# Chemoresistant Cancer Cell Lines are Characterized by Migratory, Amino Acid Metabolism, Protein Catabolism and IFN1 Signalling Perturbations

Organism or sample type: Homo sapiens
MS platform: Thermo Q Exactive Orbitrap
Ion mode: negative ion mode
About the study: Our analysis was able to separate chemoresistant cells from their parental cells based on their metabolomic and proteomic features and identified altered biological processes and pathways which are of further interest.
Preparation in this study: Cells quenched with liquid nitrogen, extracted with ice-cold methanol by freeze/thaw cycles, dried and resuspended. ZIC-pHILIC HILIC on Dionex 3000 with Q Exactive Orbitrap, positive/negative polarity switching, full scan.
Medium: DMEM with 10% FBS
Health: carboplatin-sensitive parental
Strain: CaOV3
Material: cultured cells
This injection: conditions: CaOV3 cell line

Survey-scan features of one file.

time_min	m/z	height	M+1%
6.44	219.8474	9.2e6	-
6.47	217.8496	7.9e6	-
6.64	308.7803	6.6e6	-
6.67	192.1440	7.1e6	27
6.88	201.1800	7.5e6	10
6.88	201.1238	6.8e6	11
6.93	201.1646	1.1e7	-
6.93	399.6653	5.2e6	-
6.94	201.1687	1.2e7	13
6.96	134.8651	4.2e7	-
6.96	132.8676	4.0e7	-
6.96	136.8626	1.5e7	-
6.97	201.1492	1.8e9	12
6.97	312.7305	2.2e7	-
6.97	314.7283	1.7e7	-
6.97	401.6628	1.2e7	8
6.97	405.6586	7.4e6	-
6.97	403.3056	7.2e6	26
6.97	316.7258	6.7e6	-
6.97	492.5935	6.0e6	-
6.97	290.0818	5.4e6	-
7.02	201.1176	5.3e6	14
7.06	513.3281	2.4e7	51
7.06	310.7327	1.1e7	-
7.06	201.1118	6.4e6	-
7.08	451.3278	2.2e7	29
7.08	677.4947	1.1e7	40
7.09	129.0555	3.2e8	6
7.11	739.4961	1.7e7	44
7.12	225.1604	5.5e7	14
7.12	115.0762	1.9e7	6
7.14	805.3838	6.6e6	47
7.15	159.0659	3.1e7	7
7.15	202.1081	2.3e7	8
7.15	236.0925	1.5e7	12
7.15	350.1174	1.2e7	20
7.15	127.0398	9.3e6	-
7.17	115.0398	2.5e8	6
7.17	371.0586	1.9e8	21
7.17	192.0663	1.2e8	11
7.17	176.0207	3.4e7	24
7.17	217.1440	2.8e7	11
7.17	262.5786	1.7e7	25
7.17	241.1190	1.2e7	-
7.17	275.1034	1.1e7	21
7.17	158.0820	9.8e6	-
7.17	204.1237	6.3e6	-
7.17	131.0711	6.1e6	-
7.17	150.9890	5.8e6	-
7.17	742.1406	5.7e6	44
7.18	353.0480	1.2e9	22
7.18	178.0506	2.0e8	9
7.18	121.0404	1.2e8	8
7.18	121.0293	1.1e8	8
7.18	176.0383	1.0e8	7
7.18	190.0540	6.6e7	8
7.18	513.1536	3.0e7	26
7.18	117.0555	2.5e7	-
7.18	211.0576	1.9e7	31
7.18	423.1220	1.5e7	24
7.18	188.0925	1.3e7	-
7.18	724.1302	8.6e6	41
7.18	526.1630	8.0e6	39
7.18	209.0451	7.2e6	-
7.18	134.0470	7.2e6	-
7.18	169.9914	6.8e6	-
7.18	189.5422	6.7e6	-
7.18	707.1039	6.6e6	41
7.18	128.0173	6.4e6	-
7.18	203.8685	6.1e6	-
7.18	220.0643	5.6e6	-
7.18	133.0868	5.5e6	-
7.18	867.2101	5.3e6	-
7.18	126.0017	5.3e6	-
7.20	376.1328	2.6e7	23
7.20	808.1661	9.8e6	43
7.20	165.0778	9.3e6	-
7.21	114.9360	9.9e6	-
7.21	205.8667	5.7e6	-
7.23	123.9018	1.6e7	-
7.23	125.8996	9.3e6	-
7.24	182.0125	6.4e6	-
7.33	204.9808	8.8e7	7
7.33	87.0449	5.4e6	-
7.35	226.5516	1.5e8	23
7.35	454.1102	1.0e8	23
7.35	660.0984	2.3e7	31
7.35	227.5489	1.3e7	27
7.35	516.0281	1.1e7	-
7.35	257.5125	6.1e6	26
7.36	518.0250	5.9e6	32
7.38	515.0241	6.2e6	-
7.42	87.0449	7.3e6	6
7.50	214.8322	1.3e7	2
7.50	212.8343	1.0e7	-
7.50	194.8682	5.3e6	-
7.77	134.8651	1.7e7	-
7.77	351.1013	1.0e7	17
7.77	136.8626	6.7e6	-
7.79	168.0663	8.5e7	9
7.79	132.8676	1.5e7	-
7.79	314.7283	1.2e7	3
7.79	387.1765	5.2e6	-
7.80	177.0224	6.1e6	7
7.80	150.0557	5.9e6	9
7.86	312.7305	1.5e7	-
7.86	230.1394	5.8e6	13
7.98	381.6990	7.4e6	-
8.09	383.6969	1.5e7	-
8.09	232.7635	1.1e7	-
8.09	234.7611	7.7e6	-
8.09	230.7658	6.5e6	-
8.09	387.6930	5.3e6	-
8.15	385.6950	1.2e7	-
8.16	204.0662	6.6e6	14
8.33	298.7603	7.0e6	-
8.38	111.0197	1.4e7	5
8.39	114.9015	8.3e6	-
8.39	103.0398	7.5e6	6
8.41	292.7666	2.4e7	3
8.41	179.0346	1.1e7	10
8.41	116.8993	5.7e6	-
8.54	294.7644	3.9e7	-
8.54	296.7624	2.4e7	-
8.54	220.1002	8.1e6	11
8.57	87.0085	1.3e7	-
8.60	437.2131	2.0e7	21
8.63	218.1029	1.6e8	10
8.66	87.0085	2.9e7	-
8.74	570.2114	8.1e6	31
8.78	87.0085	4.0e7	4
8.82	228.1264	8.8e7	-
8.82	229.1331	1.8e7	16
8.82	703.2098	1.7e7	38
8.83	307.1115	2.0e8	16
8.85	351.1013	6.6e7	19
8.98	203.8340	4.3e7	-
8.98	207.8297	2.1e7	-
9.03	87.0085	6.9e6	-
9.06	678.2324	5.4e6	-
9.10	326.1238	6.9e7	17
9.13	130.0507	5.8e6	-
9.31	190.0717	7.0e6	10
9.33	112.0514	1.5e7	5
9.39	166.0175	1.4e7	-
9.47	205.8319	5.3e7	-
9.48	292.1397	5.2e7	14
9.51	181.0503	2.4e7	11
9.53	371.2179	6.4e6	-
9.59	536.2086	7.3e6	29
9.60	111.0197	1.3e7	-
9.60	310.7327	7.5e6	-
9.63	243.0617	8.7e6	11
9.65	306.0574	5.6e6	12
9.66	408.1403	2.4e7	20
9.66	136.8626	9.1e6	-
9.71	164.0714	4.0e8	10
9.71	90.0275	1.1e7	-
9.71	261.9696	7.3e6	12
9.71	147.0448	6.8e6	-
9.72	372.1040	2.0e7	17
9.72	258.9906	1.6e7	12
9.77	160.0612	6.9e6	9
9.90	234.7610	7.8e6	-
9.90	114.9014	7.2e6	-
10.04	232.7635	1.1e7	-
10.04	230.7658	6.3e6	-
10.08	90.0275	3.2e7	-
10.15	89.0354	5.8e6	-
10.18	329.9099	6.3e6	-
10.19	189.0572	2.1e7	8
10.19	89.0196	8.3e6	-
10.19	89.0185	7.8e6	-
10.21	331.9081	5.2e6	-
10.27	130.0870	3.8e8	7
10.27	89.0352	8.4e6	-
10.28	225.0064	9.2e6	10
10.31	89.0139	7.9e6	-
10.34	217.0825	9.3e6	9
10.40	89.0299	1.1e7	-
10.42	186.0452	5.1e7	-
10.43	89.0242	1.5e9	4
10.43	179.0558	9.6e7	7
10.43	310.0961	1.4e7	16
10.43	277.8529	7.2e6	-
10.43	177.9567	6.1e6	-
10.46	187.0415	2.0e8	7
10.46	221.0117	6.0e6	-
10.46	275.8551	5.8e6	-
10.52	128.0481	1.7e7	-
10.52	128.0156	1.3e7	-
10.52	128.0562	7.9e6	-
10.54	218.0666	3.3e7	10
10.54	320.9971	7.7e6	-
10.55	128.0350	3.5e9	6
10.55	90.0275	4.3e7	-
10.55	318.9990	1.5e7	-
10.55	129.0325	1.3e7	-
10.57	257.0774	2.7e8	11
10.58	128.0271	2.4e7	-
